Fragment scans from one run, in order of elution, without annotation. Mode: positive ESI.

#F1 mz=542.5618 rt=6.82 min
208.032 15
228.120 10
288.291 18
299.934 10
338.020 9
339.025 14
367.204 16
378.717 12
386.695 11
542.566 100

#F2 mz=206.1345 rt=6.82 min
76.081 4
76.094 3
102.054 8
125.992 3
170.116 8
188.126 14
189.124 3
206.138 100

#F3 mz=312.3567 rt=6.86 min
99.117 93
125.126 17
143.088 40
176.928 75
247.232 100
264.934 77
286.065 75
288.874 74
293.253 42

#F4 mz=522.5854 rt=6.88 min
291.214 8
297.079 7
338.010 5
371.805 5
439.994 8
447.880 6
479.966 5
495.900 5
509.020 9
522.592 100

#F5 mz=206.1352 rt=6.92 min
102.055 25
124.072 5
152.109 9
164.086 6
188.128 18
206.137 100

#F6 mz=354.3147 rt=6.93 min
99.063 21
113.078 16
129.067 13
141.104 11
228.119 36
297.017 12
313.296 42
331.300 100
332.303 19
354.319 83

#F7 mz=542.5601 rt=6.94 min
226.102 8
228.121 14
267.236 6
290.286 9
306.073 6
349.877 7
394.309 6
454.740 5
500.219 8
542.564 100

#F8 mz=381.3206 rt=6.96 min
149.021 79
152.103 100
178.021 88
204.217 20
379.184 76

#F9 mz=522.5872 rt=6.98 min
208.894 63
223.060 100
226.973 47
228.129 88
298.344 97
309.842 69
330.803 90
464.743 52
520.559 95
520.605 50

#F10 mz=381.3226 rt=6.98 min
127.029 22
193.112 22
193.925 20
196.867 15
234.008 18
240.813 26
347.292 33
379.038 29
379.241 21
381.327 100

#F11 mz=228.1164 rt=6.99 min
127.973 12
145.947 6
177.954 9
183.038 11
186.957 7
187.001 9
204.967 7
211.214 12
228.119 100

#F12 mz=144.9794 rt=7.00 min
96.940 25
103.957 18
118.967 12
121.964 63
131.962 39
144.982 100

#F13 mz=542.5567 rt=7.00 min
298.356 46
303.189 93
340.021 100
357.990 61
423.041 93
481.175 40
509.287 100
510.070 50
517.844 38
520.990 72

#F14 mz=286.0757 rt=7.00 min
82.943 20
85.117 35
153.128 19
169.155 34
227.973 8
228.120 100
248.895 29
252.164 25
267.254 25
268.773 16

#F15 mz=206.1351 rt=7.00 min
76.075 11
93.072 4
102.054 5
153.096 4
163.967 6
170.118 9
188.127 15
189.126 4
194.136 9
206.138 100

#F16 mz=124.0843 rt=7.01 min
115.960 13
124.087 100

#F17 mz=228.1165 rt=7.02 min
101.964 87
143.990 46
169.975 100
186.954 23
204.941 91
214.085 46

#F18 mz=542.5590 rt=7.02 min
80.951 11
228.120 6
298.345 18
322.019 9
330.738 5
395.755 7
433.951 8
479.314 9
481.771 9
542.565 100

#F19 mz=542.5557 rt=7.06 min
228.118 11
247.003 12
270.113 9
290.279 21
361.127 11
375.671 10
400.685 14
405.961 11
483.254 9
542.559 100

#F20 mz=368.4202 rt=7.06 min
125.038 66
198.181 59
207.976 100
269.942 42

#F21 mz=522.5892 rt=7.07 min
206.132 5
286.027 8
294.036 5
300.061 6
318.012 6
419.281 9
485.251 4
509.405 5
520.592 8
522.592 100

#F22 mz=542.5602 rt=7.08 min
232.833 12
267.883 6
293.259 10
336.825 6
369.246 7
391.014 6
401.221 6
447.803 7
507.491 7
542.559 100

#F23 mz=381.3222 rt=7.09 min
103.076 41
193.003 39
226.821 24
276.844 17
301.175 16
342.889 20
363.319 29
379.240 19
381.325 100

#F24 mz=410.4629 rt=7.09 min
98.975 24
214.936 10
252.791 13
280.960 17
357.174 15
410.466 100

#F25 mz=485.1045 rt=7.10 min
119.089 5
130.059 6
138.907 10
188.125 9
223.062 7
339.103 6
354.333 6
359.063 4
441.669 6
485.110 100

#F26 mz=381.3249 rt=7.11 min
101.070 19
149.135 5
169.956 17
270.143 16
363.310 9
364.120 12
381.328 100

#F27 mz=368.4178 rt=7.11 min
98.983 12
192.107 13
197.064 13
227.970 10
271.795 10
327.923 10
341.026 12
343.744 8
351.147 12
368.418 100

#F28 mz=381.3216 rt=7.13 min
208.779 100
308.853 62
309.000 48
316.863 66
321.232 89
340.372 38
359.327 16
363.325 71
379.237 70
379.282 29

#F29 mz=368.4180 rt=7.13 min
80.946 76
185.057 75
202.995 68
313.288 67
326.222 100
366.266 58

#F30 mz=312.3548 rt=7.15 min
161.128 100
198.861 69
228.129 81
240.101 69
310.328 70

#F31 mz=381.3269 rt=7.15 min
111.034 9
180.882 14
193.137 11
218.108 8
256.818 12
277.202 10
304.933 10
342.017 9
349.281 10
381.331 100

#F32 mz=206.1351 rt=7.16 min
102.060 4
164.117 6
170.114 5
178.093 5
188.128 23
189.137 7
206.138 100

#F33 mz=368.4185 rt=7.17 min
200.872 9
244.117 11
254.816 5
264.831 2
316.772 7
350.250 5
366.371 11
368.423 100

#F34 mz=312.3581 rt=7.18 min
85.102 10
95.017 3
172.117 6
310.194 5
310.321 11
312.361 100

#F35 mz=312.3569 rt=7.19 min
197.184 99
270.280 100
293.242 92
294.255 74
297.249 60
298.148 88
310.243 55

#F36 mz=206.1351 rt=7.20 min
96.078 4
102.056 5
170.118 13
188.125 11
206.139 100

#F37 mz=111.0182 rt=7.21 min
77.997 38
87.004 45
97.952 35
98.009 49
100.009 63
100.948 35
111.021 100

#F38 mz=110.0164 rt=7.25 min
90.009 90
98.010 40
99.012 100

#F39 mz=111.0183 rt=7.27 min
78.000 66
82.996 58
91.005 39
111.021 100

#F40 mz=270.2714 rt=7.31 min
153.158 93
158.151 100
189.885 50
225.173 55
227.255 83
252.194 58

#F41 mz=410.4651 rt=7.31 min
82.938 21
183.211 19
228.116 20
248.906 17
293.095 18
297.096 14
349.929 12
352.361 14
353.276 17
410.471 100

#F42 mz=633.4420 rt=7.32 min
107.966 78
147.908 55
286.161 100
309.961 52
333.978 78
334.832 63
426.012 78
437.932 52
630.494 54
630.528 76

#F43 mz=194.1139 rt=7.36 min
135.020 100
135.851 14
135.923 48
151.944 96

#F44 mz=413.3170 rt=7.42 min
83.021 9
225.892 6
228.116 11
228.132 12
312.760 9
372.157 9
372.303 6
393.160 7
411.476 7
413.323 100

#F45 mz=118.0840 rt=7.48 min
90.947 10
97.019 9
118.085 100

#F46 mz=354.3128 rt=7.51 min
79.019 6
131.089 11
181.190 7
228.115 14
295.280 22
313.290 38
314.297 10
331.248 6
331.302 100
332.301 36

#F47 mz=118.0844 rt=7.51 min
87.505 10
118.087 100

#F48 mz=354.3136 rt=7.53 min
99.064 9
103.055 5
113.076 7
129.073 6
131.087 5
313.293 14
331.303 44
332.307 13
333.305 6
354.316 100

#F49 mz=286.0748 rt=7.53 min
202.802 33
213.857 10
225.074 14
228.122 100
266.211 5
267.274 51
284.166 9
284.217 24

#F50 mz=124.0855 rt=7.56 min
123.093 33
124.036 13
124.085 100
124.128 6

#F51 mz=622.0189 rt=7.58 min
261.856 67
267.937 100
283.011 85
329.952 57
331.961 48
332.936 60
349.953 56
352.942 52
393.960 57
406.807 65

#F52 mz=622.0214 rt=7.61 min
168.003 9
228.116 12
254.927 10
341.989 8
378.111 9
379.985 9
475.988 17
477.988 8
540.026 7
622.028 100

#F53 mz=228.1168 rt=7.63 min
172.958 14
200.137 10
228.120 100

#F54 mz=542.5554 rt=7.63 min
204.810 100
207.916 54
295.172 93
411.231 65
465.044 85
468.746 46
479.778 12
485.114 69

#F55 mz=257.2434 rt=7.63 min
80.947 12
85.066 18
85.102 15
117.086 7
137.133 13
215.200 14
233.896 15
237.217 18
257.245 100

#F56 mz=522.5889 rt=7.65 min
228.125 5
232.801 4
270.309 4
281.881 4
282.279 4
298.341 5
300.102 4
380.944 4
407.873 4
522.591 100

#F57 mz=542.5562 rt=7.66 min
82.027 7
179.145 9
211.119 7
228.123 8
290.289 6
291.806 7
338.100 8
414.953 8
499.037 7
542.563 100

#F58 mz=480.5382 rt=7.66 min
162.067 11
223.047 5
256.291 12
258.195 19
267.991 11
327.846 12
397.986 9
441.280 6
480.543 100

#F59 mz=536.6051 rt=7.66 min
114.135 6
206.129 9
228.114 11
271.315 6
297.090 9
328.732 7
415.730 8
433.223 7
469.675 8
536.611 100

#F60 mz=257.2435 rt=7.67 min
80.949 22
89.057 24
101.056 24
140.069 14
210.108 23
215.888 6
239.143 19
240.251 16
257.244 100

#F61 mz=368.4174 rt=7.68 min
114.958 48
220.191 10
251.045 69
281.142 44
311.013 41
323.045 44
328.741 51
344.977 60
366.368 100

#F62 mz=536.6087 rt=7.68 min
177.113 9
207.034 7
221.138 6
228.116 9
232.093 6
299.048 9
355.067 14
488.022 6
533.341 7
536.606 100

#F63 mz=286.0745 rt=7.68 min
80.947 22
113.073 41
161.017 20
228.121 100
240.126 5
240.230 44
249.248 17
269.284 7
284.259 24
284.286 22

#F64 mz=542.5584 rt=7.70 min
228.120 96
267.001 67
286.011 100
290.281 96
357.078 79
360.289 70
426.675 74
485.770 62
500.654 95
501.879 62

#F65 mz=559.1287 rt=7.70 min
223.062 8
224.063 14
241.085 8
269.251 10
287.010 8
355.080 8
357.065 10
374.110 7
448.660 7
559.133 100

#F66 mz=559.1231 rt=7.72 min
184.882 21
190.031 19
196.866 19
223.071 17
226.054 31
228.119 23
373.101 36
456.829 16
530.658 22
559.131 100

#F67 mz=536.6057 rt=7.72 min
222.940 37
267.992 34
281.044 42
298.350 37
302.062 39
355.068 56
370.687 52
372.109 100
477.306 35
534.579 42

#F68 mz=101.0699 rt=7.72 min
83.086 13
101.070 100

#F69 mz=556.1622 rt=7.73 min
207.026 23
223.064 31
228.106 23
299.346 25
355.079 47
356.078 29
551.634 37
552.634 100
553.632 96
554.640 30

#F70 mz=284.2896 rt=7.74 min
85.102 17
215.888 10
227.126 10
228.117 39
282.277 9
284.293 100

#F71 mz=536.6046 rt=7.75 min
136.115 9
217.156 12
223.063 17
300.798 10
371.113 12
372.096 17
374.829 10
461.903 11
534.981 10
536.610 100

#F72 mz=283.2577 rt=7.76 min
85.102 100
125.094 61
180.960 69
192.869 50
217.815 55
229.095 47
240.282 86
249.214 69
254.191 33
259.911 67

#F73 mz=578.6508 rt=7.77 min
228.117 100
266.164 64
298.357 71
302.992 46
340.831 58
467.187 51
490.247 41
535.997 51
541.118 58
576.419 47

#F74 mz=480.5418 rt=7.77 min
98.987 9
243.284 6
286.087 6
293.032 8
329.113 3
441.008 5
463.087 5
465.179 5
477.339 6
480.545 100

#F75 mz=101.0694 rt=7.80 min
100.111 19
101.070 100

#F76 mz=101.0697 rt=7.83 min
84.993 33
101.072 100

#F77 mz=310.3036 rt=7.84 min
90.978 33
154.043 33
181.155 33
189.047 42
258.854 23
263.869 36
272.884 42
275.272 100
293.282 27
296.326 42

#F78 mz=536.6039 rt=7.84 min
207.100 7
282.286 11
284.291 9
284.339 14
351.025 8
367.934 7
373.094 8
490.989 8
507.094 10
536.612 100

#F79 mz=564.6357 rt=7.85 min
188.980 16
244.834 11
260.822 9
264.258 6
299.349 18
310.314 21
322.949 3
536.188 6
562.331 11
564.643 100

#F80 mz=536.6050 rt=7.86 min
222.126 12
228.124 18
247.026 14
282.270 23
284.322 10
298.359 16
347.110 13
356.063 11
490.944 12
536.610 100

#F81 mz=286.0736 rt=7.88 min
80.950 27
227.143 32
228.089 36
228.121 100
228.149 12
232.855 39
243.879 15
257.125 5
259.151 38

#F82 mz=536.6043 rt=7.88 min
184.146 39
244.837 47
266.047 54
285.331 50
371.086 51
426.826 87
452.905 49
461.893 100
499.998 57
534.076 49

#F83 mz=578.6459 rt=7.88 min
197.057 7
258.965 2
299.349 6
374.985 9
459.340 7
540.406 8
576.077 13
576.557 11
578.655 100

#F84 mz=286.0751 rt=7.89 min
80.947 23
83.095 28
167.144 16
185.124 27
200.859 15
224.094 23
227.146 18
228.119 100
261.901 16
284.295 44

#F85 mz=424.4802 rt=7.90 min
228.116 55
228.267 30
321.023 13
345.339 20
352.998 10
357.797 15
381.933 10
382.126 13
385.333 14
424.486 100

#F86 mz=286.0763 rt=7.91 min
117.879 17
169.155 35
215.886 21
228.119 100
229.124 44
243.883 25
245.035 37
261.898 48
284.294 39
284.320 28

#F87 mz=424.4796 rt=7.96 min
149.021 68
165.122 100
167.048 91
214.890 65
228.115 74
240.273 81
242.290 83
308.778 92
367.163 58
385.254 80

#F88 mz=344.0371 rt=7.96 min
148.084 20
168.991 31
174.981 5
228.120 100
303.995 30
325.235 26
328.290 26

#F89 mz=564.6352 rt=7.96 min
228.121 28
261.035 13
280.193 16
311.308 14
358.778 13
396.975 13
419.308 18
562.586 14
562.628 25
564.639 100

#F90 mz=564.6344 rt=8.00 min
140.066 13
163.097 14
173.114 13
228.118 13
233.179 9
299.304 12
358.988 12
529.091 10
562.590 19
564.638 100

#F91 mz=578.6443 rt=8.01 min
200.851 54
245.221 41
298.350 100
324.359 45
362.914 47
409.926 53
538.020 54
542.292 54
545.152 50
576.640 42

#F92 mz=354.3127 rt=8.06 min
99.062 5
111.060 4
131.087 3
295.278 6
313.290 11
314.292 5
331.302 28
332.302 15
336.309 4
354.317 100

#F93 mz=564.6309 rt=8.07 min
228.118 17
285.845 9
292.090 9
298.345 21
309.226 7
360.840 10
424.323 8
507.724 8
518.954 8
564.638 100

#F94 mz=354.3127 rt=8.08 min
77.006 4
99.062 3
131.090 3
313.294 8
331.301 53
332.299 14
333.304 3
336.310 7
349.321 5
354.315 100

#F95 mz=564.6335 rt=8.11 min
228.117 16
267.263 9
282.275 9
298.351 18
309.082 9
351.252 7
363.033 8
561.443 19
562.612 12
564.640 100

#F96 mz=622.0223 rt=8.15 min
151.039 7
228.116 7
248.913 6
249.903 6
267.940 14
310.998 7
371.960 8
455.992 12
540.000 10
622.026 100

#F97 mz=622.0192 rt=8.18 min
179.063 6
186.956 8
228.114 13
292.918 7
299.929 6
306.958 6
388.133 6
475.993 10
540.005 14
622.027 100

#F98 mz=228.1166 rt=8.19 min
141.957 6
186.123 2
228.118 100

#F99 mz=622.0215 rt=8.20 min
147.131 8
177.113 10
186.955 7
207.979 10
228.117 7
269.931 9
287.952 11
289.939 9
510.738 9
622.026 100

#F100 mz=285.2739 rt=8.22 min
80.947 28
93.065 17
134.095 38
168.143 27
200.968 23
215.199 27
228.115 100
229.120 75
246.120 22

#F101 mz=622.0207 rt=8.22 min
140.065 6
223.062 6
228.120 6
267.954 7
283.258 7
475.998 8
477.980 9
540.007 11
604.579 7
622.027 100

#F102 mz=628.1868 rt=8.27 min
228.118 29
283.047 36
286.014 26
298.077 37
355.067 100
356.034 24
357.056 33
371.102 45
373.100 39
447.115 55

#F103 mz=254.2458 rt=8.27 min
191.080 41
212.236 30
254.246 100

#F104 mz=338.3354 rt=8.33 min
105.070 9
109.103 13
164.869 10
177.158 11
181.192 12
221.233 9
244.843 10
249.069 12
262.038 9
338.339 100

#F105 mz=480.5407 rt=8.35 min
198.855 5
217.072 4
223.095 4
228.122 16
228.279 4
254.817 3
298.354 6
342.775 4
465.169 5
480.547 100

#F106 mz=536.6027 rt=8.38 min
178.167 6
228.118 9
234.020 6
282.275 16
285.126 6
298.344 9
299.073 6
363.789 6
477.296 5
536.609 100

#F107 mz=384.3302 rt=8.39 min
77.004 100
163.905 54
193.941 72
196.865 74
228.123 84
247.062 77
302.018 92
305.004 48
339.345 88

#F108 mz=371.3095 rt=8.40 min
101.063 9
101.076 7
102.074 9
111.041 24
129.054 100
130.051 9
147.066 43
241.180 12
259.189 14
355.063 10

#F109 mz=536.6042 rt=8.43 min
212.148 5
228.114 11
282.299 9
298.353 8
356.073 6
363.771 5
387.113 6
399.827 9
534.578 6
536.612 100

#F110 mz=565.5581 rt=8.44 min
117.091 9
228.125 16
281.293 10
282.279 47
283.280 27
299.300 16
309.329 11
310.311 62
327.329 16
565.565 100

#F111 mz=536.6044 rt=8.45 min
228.122 9
228.138 6
229.125 6
254.249 6
282.274 7
284.336 6
285.341 6
298.346 8
502.739 7
536.609 100

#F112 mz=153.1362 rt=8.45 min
135.054 26
135.976 19
153.139 100

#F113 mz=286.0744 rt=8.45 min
212.121 15
213.077 14
228.120 100
229.121 23
230.128 9
244.883 25
245.896 12
248.102 17
256.160 20
280.901 12

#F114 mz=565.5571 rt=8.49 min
281.290 16
282.276 31
283.280 10
299.308 13
300.308 6
309.323 14
310.307 27
311.313 7
327.330 6
565.565 100

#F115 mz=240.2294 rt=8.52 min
80.951 48
80.972 5
123.117 30
203.138 31
240.233 100

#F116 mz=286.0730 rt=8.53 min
80.949 26
220.866 9
228.120 100
229.127 26
284.181 14
284.338 12

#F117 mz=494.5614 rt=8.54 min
228.111 14
242.283 15
243.285 14
268.773 13
274.798 14
281.029 15
288.079 16
405.984 17
449.268 18
494.560 100

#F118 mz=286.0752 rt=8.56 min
80.946 21
82.943 21
85.102 21
107.063 16
176.853 10
228.119 100
229.115 20
242.142 19
281.905 15
284.338 17

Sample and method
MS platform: maXis
Run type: blank
Data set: skin swabs
